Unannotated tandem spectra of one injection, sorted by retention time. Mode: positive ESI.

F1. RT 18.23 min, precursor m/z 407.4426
strong (>30%): 361.418
medium (5-30%): 239.291 362.408 389.365 391.348
weak (<5%): 133.149 209.193 349.221 363.285 372.433 373.310 390.352 405.303

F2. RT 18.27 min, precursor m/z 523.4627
strong (>30%): 327.400 329.311 505.353
medium (5-30%): 177.144 221.211 239.215 265.335 283.309 309.143 330.209 435.400 479.525 487.433 506.528
weak (<5%): 117.115 125.087 373.159 480.502

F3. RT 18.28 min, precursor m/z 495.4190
strong (>30%): 301.310 327.297
medium (5-30%): 177.201 213.112 221.109 227.228 257.228 258.281 265.299 309.249 328.362 407.378 408.378 451.433
weak (<5%): 283.269 363.425 452.416 476.898

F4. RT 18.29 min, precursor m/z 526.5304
strong (>30%): 509.502
medium (5-30%): 327.323 507.399 508.411 510.548
weak (<5%): 506.415

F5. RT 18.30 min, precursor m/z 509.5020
strong (>30%): 315.249 327.280 489.353
medium (5-30%): 221.227 227.212 265.176 271.248 283.310 309.220 316.252 328.396 403.239 421.376 463.385 465.392 466.483 490.461 507.419

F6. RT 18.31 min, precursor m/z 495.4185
strong (>30%): 133.133 257.267 301.162 327.221
medium (5-30%): 117.130 177.093 213.158 221.213 265.188 283.238 302.302 309.248 328.302 407.399 408.476 451.414
weak (<5%): 258.120 452.365

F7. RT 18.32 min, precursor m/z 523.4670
strong (>30%): 177.160 285.319 327.275 329.386
medium (5-30%): 221.177 239.184 265.166 286.343 309.316 328.339 330.338 435.503 436.468 479.467 487.416 504.912 505.557 506.561

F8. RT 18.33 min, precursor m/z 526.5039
strong (>30%): 507.383 509.474
medium (5-30%): 327.318 508.383 510.493
weak (<5%): 328.324 506.577

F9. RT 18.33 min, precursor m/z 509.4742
strong (>30%): 133.104 177.158 315.248 327.256 489.343
medium (5-30%): 221.242 227.149 265.329 283.250 309.212 328.313 403.421 421.374 463.304 465.491 490.429 491.416 507.400

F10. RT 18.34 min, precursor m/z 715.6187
strong (>30%): 654.927 663.621 664.347 697.731 698.595
medium (5-30%): 155.163 240.987 259.190 276.250 345.138 380.160 431.290 466.338 612.047 655.790 665.230 696.695 704.326

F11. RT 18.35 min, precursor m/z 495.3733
strong (>30%): 177.189 257.247 301.210 327.316
medium (5-30%): 213.042 221.210 227.240 239.211 258.254 265.310 283.178 302.226 309.205 328.375 407.411 451.368
weak (<5%): 408.408 452.480

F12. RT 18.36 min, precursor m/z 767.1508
strong (>30%): 338.378 384.295
medium (5-30%): 713.768 747.750 748.745 749.461 750.530
weak (<5%): 382.372 661.748 705.063 715.004 731.587 747.032 764.615 765.617

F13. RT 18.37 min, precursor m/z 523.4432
strong (>30%): 133.136 327.219 329.211 505.493
medium (5-30%): 221.187 265.189 283.265 285.232 286.262 309.310 328.363 330.344 435.492 479.483 487.466 488.425 506.474
weak (<5%): 480.516

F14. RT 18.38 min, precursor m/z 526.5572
strong (>30%): 507.272 509.417
medium (5-30%): 327.265 508.346 510.449

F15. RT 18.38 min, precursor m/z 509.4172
strong (>30%): 133.152 315.191 327.255 489.384
medium (5-30%): 177.155 221.242 265.157 271.261 309.206 316.282 328.290 377.359 403.305 421.324 463.351 465.527 490.446 507.426

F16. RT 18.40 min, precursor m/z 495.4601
strong (>30%): 133.178 177.083 257.314 301.157 327.281
medium (5-30%): 213.230 221.130 265.273 302.209 309.285 328.331 407.347 408.490 451.460
weak (<5%): 239.194 283.232 389.288 452.424

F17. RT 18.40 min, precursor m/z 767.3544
strong (>30%): 384.326
medium (5-30%): 383.712 747.587 748.559 749.631 750.778
weak (<5%): 321.359 369.403 406.458 521.504 713.891 751.688 764.785

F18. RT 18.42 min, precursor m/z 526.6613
strong (>30%): 507.321 509.401
medium (5-30%): 327.289 508.328 510.444
weak (<5%): 328.360 397.324 489.176

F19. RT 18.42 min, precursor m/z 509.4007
strong (>30%): 133.175 315.240 327.222 489.378
medium (5-30%): 221.084 227.193 265.196 271.309 309.288 316.182 328.340 377.323 403.236 421.502 463.464 490.360 491.369 507.494

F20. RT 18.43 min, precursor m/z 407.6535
strong (>30%): 360.414
weak (<5%): 391.340

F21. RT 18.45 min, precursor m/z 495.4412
strong (>30%): 133.069 177.193 257.300 301.208 327.308
medium (5-30%): 213.261 221.259 265.164 302.241 309.382 328.308 407.381 451.381
weak (<5%): 134.101 239.135 345.041 408.441 452.434

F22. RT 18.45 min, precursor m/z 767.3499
strong (>30%): 384.259
medium (5-30%): 368.405 748.618 749.537 750.550
weak (<5%): 321.350 382.228 713.763 747.670 751.543 764.655 765.619

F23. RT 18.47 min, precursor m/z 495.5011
strong (>30%): 133.158 177.096 257.236 301.221 327.284
medium (5-30%): 213.121 221.248 227.248 239.186 265.224 302.262 309.171 328.371 407.436 451.438 475.416 476.290 479.435

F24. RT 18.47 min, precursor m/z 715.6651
strong (>30%): 655.017 664.003 697.877
medium (5-30%): 259.206 276.200 345.243 380.347 431.202 611.647 620.745 656.001 664.934 679.811 689.255 696.538 697.265 698.674 699.556

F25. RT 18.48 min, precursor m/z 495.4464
strong (>30%): 177.124 257.312 301.242 327.335
medium (5-30%): 213.077 221.193 239.281 265.202 283.253 302.254 309.208 328.371 407.402 451.352
weak (<5%): 178.125 389.093 408.408 452.480

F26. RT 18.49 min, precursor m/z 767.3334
strong (>30%): 384.196
medium (5-30%): 748.625 749.535 750.565
weak (<5%): 369.366 382.406 713.663 731.199 747.739 751.396 764.690 765.603

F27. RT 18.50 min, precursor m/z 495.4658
strong (>30%): 133.159 257.259 301.302 327.264
medium (5-30%): 177.189 212.958 221.156 227.158 265.241 283.193 309.285 328.343 407.392 451.276 475.421 476.467 477.323 479.238

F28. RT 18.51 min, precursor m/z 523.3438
strong (>30%): 177.122 285.182 327.220 329.330 505.374
medium (5-30%): 221.281 239.146 265.192 309.255 328.303 330.348 435.436 487.417 503.388 504.485 506.523
weak (<5%): 399.376 488.594

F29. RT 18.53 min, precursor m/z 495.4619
strong (>30%): 133.088 301.198 327.343
medium (5-30%): 177.216 213.104 221.219 227.267 257.281 265.115 302.311 309.281 328.325 407.391 408.476 451.436
weak (<5%): 239.171 283.300 452.429

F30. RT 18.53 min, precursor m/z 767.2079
strong (>30%): 338.419 384.245
medium (5-30%): 747.687 748.589 749.554 750.654
weak (<5%): 382.315 406.479 495.538 746.881 751.455 764.745 765.597

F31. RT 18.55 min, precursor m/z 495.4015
strong (>30%): 133.064 177.191 257.212 301.209 327.234
medium (5-30%): 213.202 221.192 239.212 258.304 265.287 283.305 302.265 309.272 328.206 451.497 476.491 477.419 479.503

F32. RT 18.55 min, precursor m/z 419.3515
strong (>30%): 383.415 399.319 400.367 401.312 402.342 403.441
medium (5-30%): 107.082 209.130 239.249 274.857 316.979 336.366 357.424 359.214 381.085 384.417 385.352 417.199

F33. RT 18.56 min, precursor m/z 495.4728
strong (>30%): 133.139 177.142 257.232 301.277 327.301
medium (5-30%): 117.148 213.055 221.175 265.164 309.250 328.362 407.394 408.384 451.351
weak (<5%): 169.180 239.117 283.143 452.304

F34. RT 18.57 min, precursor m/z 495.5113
strong (>30%): 133.085 177.165 257.210 301.239 327.241
medium (5-30%): 213.221 221.230 265.230 283.225 302.320 309.311 328.290 407.448 451.481 475.346 476.336 477.361 479.444

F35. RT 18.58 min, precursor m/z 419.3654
strong (>30%): 383.303 399.155 401.386 402.416 403.477
medium (5-30%): 149.135 167.055 239.249 275.249 345.280 357.286 359.298 361.441 381.452 384.316 400.256 411.697 417.309

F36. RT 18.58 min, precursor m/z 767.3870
strong (>30%): 384.221
medium (5-30%): 749.527 750.661
weak (<5%): 406.263 747.671 748.569 751.540 764.814 765.801

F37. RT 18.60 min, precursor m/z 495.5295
strong (>30%): 177.225 257.211 301.335 327.273
medium (5-30%): 117.119 213.120 221.225 258.289 265.237 283.230 309.339 328.359 407.400 451.408
weak (<5%): 178.182 227.187 408.418 452.361

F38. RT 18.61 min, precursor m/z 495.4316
strong (>30%): 133.113 177.159 257.183 301.269 327.245
medium (5-30%): 213.100 221.182 265.253 283.277 302.363 309.341 328.334 407.419 451.475 475.447 476.371 477.382 479.490

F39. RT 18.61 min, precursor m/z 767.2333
strong (>30%): 384.202
medium (5-30%): 369.428 750.682 764.795
weak (<5%): 382.339 406.445 747.431 748.724 749.565 751.499

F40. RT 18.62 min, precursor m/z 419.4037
strong (>30%): 359.265 383.364 399.310 400.251 401.329 402.448 403.469
medium (5-30%): 107.089 211.159 239.149 304.222 315.325 355.158 360.428 365.238 372.395 376.841 417.394

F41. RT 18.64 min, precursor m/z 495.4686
strong (>30%): 177.128 301.228 327.270
medium (5-30%): 213.023 221.178 257.186 258.240 265.221 283.205 302.292 309.214 328.278 407.375 408.426 451.418
weak (<5%): 227.149 239.220 452.346

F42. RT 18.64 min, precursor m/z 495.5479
strong (>30%): 257.216 301.315 327.297
medium (5-30%): 117.080 177.130 213.268 221.232 239.241 265.206 283.203 302.364 309.255 328.389 407.430 451.425 476.406 477.343 479.454

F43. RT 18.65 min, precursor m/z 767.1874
strong (>30%): 338.415 384.236
medium (5-30%): 368.419 369.291 747.672 749.442
weak (<5%): 406.478 606.564 748.488 750.607 751.439 764.808 765.616

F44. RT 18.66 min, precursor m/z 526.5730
strong (>30%): 507.258 509.452
medium (5-30%): 327.242 508.470 510.443
weak (<5%): 328.279

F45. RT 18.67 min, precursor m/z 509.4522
strong (>30%): 315.332 327.290 489.370
medium (5-30%): 177.053 221.144 227.221 265.306 283.334 309.237 316.340 328.277 377.373 403.250 421.479 463.425 465.469 490.466 507.432

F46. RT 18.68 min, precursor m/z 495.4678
strong (>30%): 177.141 257.277 301.278 327.294
medium (5-30%): 213.136 221.241 239.195 265.219 302.277 309.288 328.341 407.352 451.424
weak (<5%): 283.248 363.410 389.199 408.438 452.446

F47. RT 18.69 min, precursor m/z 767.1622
strong (>30%): 338.348 384.261
medium (5-30%): 747.582 748.660 749.516 750.624 764.692
weak (<5%): 382.403 406.395 606.357 731.599 751.575

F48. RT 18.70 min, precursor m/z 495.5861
strong (>30%): 301.237 327.261
medium (5-30%): 177.230 213.155 221.213 257.228 265.197 302.341 309.290 328.235 407.459 451.457 476.281 477.232 479.534
weak (<5%): 239.266 258.263 475.428

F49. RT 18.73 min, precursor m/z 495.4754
strong (>30%): 257.211 301.258 327.213
medium (5-30%): 177.137 213.082 221.140 265.206 283.200 309.289 328.290 407.380 408.471 451.396
weak (<5%): 111.139 227.271 239.220 258.298 452.450

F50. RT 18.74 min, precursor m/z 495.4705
strong (>30%): 177.115 257.239 301.201 327.296
medium (5-30%): 213.136 221.213 227.283 265.158 283.350 302.250 309.256 328.324 407.363 451.535 475.444 476.436 477.382 479.435

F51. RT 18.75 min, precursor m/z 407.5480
strong (>30%): 360.433
weak (<5%): 362.404 389.420 391.400

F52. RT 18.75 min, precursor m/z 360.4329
strong (>30%): 147.229
medium (5-30%): 251.258 345.457
weak (<5%): 163.163

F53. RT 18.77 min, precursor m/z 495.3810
strong (>30%): 133.109 257.204 301.223 327.241
medium (5-30%): 213.183 221.202 239.252 258.290 265.225 302.378 309.321 328.314 407.474 408.444 451.381
weak (<5%): 363.360 452.513 477.148

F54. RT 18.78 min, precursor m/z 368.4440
strong (>30%): 351.401
medium (5-30%): 109.117 185.077 193.208 207.210 211.234 219.006 221.183 235.295 237.220 263.217 316.370 334.389 352.387
weak (<5%): 128.927 205.148 239.241 251.285

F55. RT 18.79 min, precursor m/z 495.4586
strong (>30%): 177.168 257.235 301.189 327.285
medium (5-30%): 213.034 221.237 227.226 258.303 265.193 302.263 309.278 328.323 407.422 451.424 475.418 476.323 477.331 479.471

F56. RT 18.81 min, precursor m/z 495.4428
strong (>30%): 133.111 257.270 301.265 327.222
medium (5-30%): 177.133 213.214 221.177 265.245 309.308 328.313 407.422 451.440 452.486
weak (<5%): 134.176 239.224 258.301 283.233 408.488

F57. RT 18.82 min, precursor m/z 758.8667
strong (>30%): 345.287 654.974 698.030 706.643 707.464 739.662 741.095
medium (5-30%): 259.165 276.235 431.334 466.409 552.124 664.010 708.411 721.472 738.854 742.117 756.594

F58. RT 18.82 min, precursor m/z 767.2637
strong (>30%): 338.411 384.262
medium (5-30%): 368.456 606.623 748.744 749.587 750.687
weak (<5%): 382.339 406.372 588.739 746.793 747.737 751.496 764.677 765.627

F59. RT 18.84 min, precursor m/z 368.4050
strong (>30%): 333.375 350.409 351.403
medium (5-30%): 193.166 207.207 235.257 315.376
weak (<5%): 123.163 137.126 163.201 185.201 197.083 213.254 233.234 249.239 348.342 349.353 352.315

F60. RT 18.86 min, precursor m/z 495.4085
strong (>30%): 133.085 257.215 301.299 327.234
medium (5-30%): 117.151 177.228 213.072 221.158 265.184 302.336 309.291 328.210 407.450 451.484
weak (<5%): 239.202 258.291 283.329 452.491

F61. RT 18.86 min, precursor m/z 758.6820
strong (>30%): 368.436 706.937 740.743 741.565
medium (5-30%): 241.009 259.171 345.206 431.309 654.792 655.579 663.870 697.679 698.533 707.943 721.386 738.825 739.754 742.508

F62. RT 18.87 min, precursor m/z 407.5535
strong (>30%): 360.398
medium (5-30%): 361.386
weak (<5%): 391.430

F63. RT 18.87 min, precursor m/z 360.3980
strong (>30%): 147.228 148.395 163.122 273.458 333.040

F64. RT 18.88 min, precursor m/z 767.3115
strong (>30%): 384.220
medium (5-30%): 368.428 606.530 747.295 749.560 750.690 764.783
weak (<5%): 406.413 495.242 588.689 731.622 748.765 751.548

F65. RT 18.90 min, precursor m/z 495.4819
strong (>30%): 133.105 301.208 327.233
medium (5-30%): 177.214 221.205 257.241 265.111 283.299 302.202 309.300 328.230 407.416 451.474
weak (<5%): 213.227 239.244 363.374 408.459 452.516

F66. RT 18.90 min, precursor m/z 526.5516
strong (>30%): 509.477 510.451
medium (5-30%): 327.346 507.448 508.555
weak (<5%): 506.556

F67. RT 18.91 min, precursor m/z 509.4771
strong (>30%): 227.177 315.266 327.359
medium (5-30%): 133.176 177.132 221.251 265.244 271.273 283.236 309.170 328.242 403.392 421.455 465.532 489.287
weak (<5%): 422.453 490.818 507.456

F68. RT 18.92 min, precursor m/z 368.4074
strong (>30%): 350.343 351.432
medium (5-30%): 153.135
weak (<5%): 151.128 179.226 209.230 221.261 251.208 263.272 291.253

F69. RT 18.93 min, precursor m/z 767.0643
strong (>30%): 384.252
medium (5-30%): 368.444 369.447 606.552 747.442 748.737 749.573 750.668 764.762
weak (<5%): 382.406 406.400 407.311 495.204 588.684 746.609

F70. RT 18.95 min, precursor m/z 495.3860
strong (>30%): 133.048 257.320 301.209 327.263
medium (5-30%): 177.118 213.208 221.217 239.257 258.243 265.186 283.309 302.208 309.268 328.285 407.385 451.438
weak (<5%): 389.164 477.385

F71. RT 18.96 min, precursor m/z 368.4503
strong (>30%): 350.420 351.384
weak (<5%): 133.137 139.162 147.149 163.097 164.971 167.210 175.141 181.051 193.188 195.091 205.221 225.178 263.239 352.393

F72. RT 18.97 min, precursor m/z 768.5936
strong (>30%): 338.395 384.333
medium (5-30%): 339.351 385.291 606.572 749.607 750.666 751.730
weak (<5%): 588.649 607.643 748.867

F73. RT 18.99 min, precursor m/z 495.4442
strong (>30%): 301.252 327.251
medium (5-30%): 117.074 177.144 213.103 221.167 257.219 265.304 283.254 302.253 309.218 328.344 407.358 451.345
weak (<5%): 227.254 239.225 408.420 452.413

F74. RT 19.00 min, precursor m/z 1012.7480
strong (>30%): 256.207 850.659 994.816 995.677
medium (5-30%): 214.177 644.484 994.014
weak (<5%): 257.273 306.064 328.251 346.204 937.495 975.412 976.737 977.693 996.621

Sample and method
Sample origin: Natrarchaeobius haloalkaliphilus
MS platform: LTQ XL
Material: archaeal biomass lipid extract
Setting: hypersaline lake isolate
Data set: Lipidome of archaea From Hypersaline Lakes2
Tags: amylolytic natronoarchaea, sulfur-respiring haloarchaea, hypersaline lakes, lipids, archaea
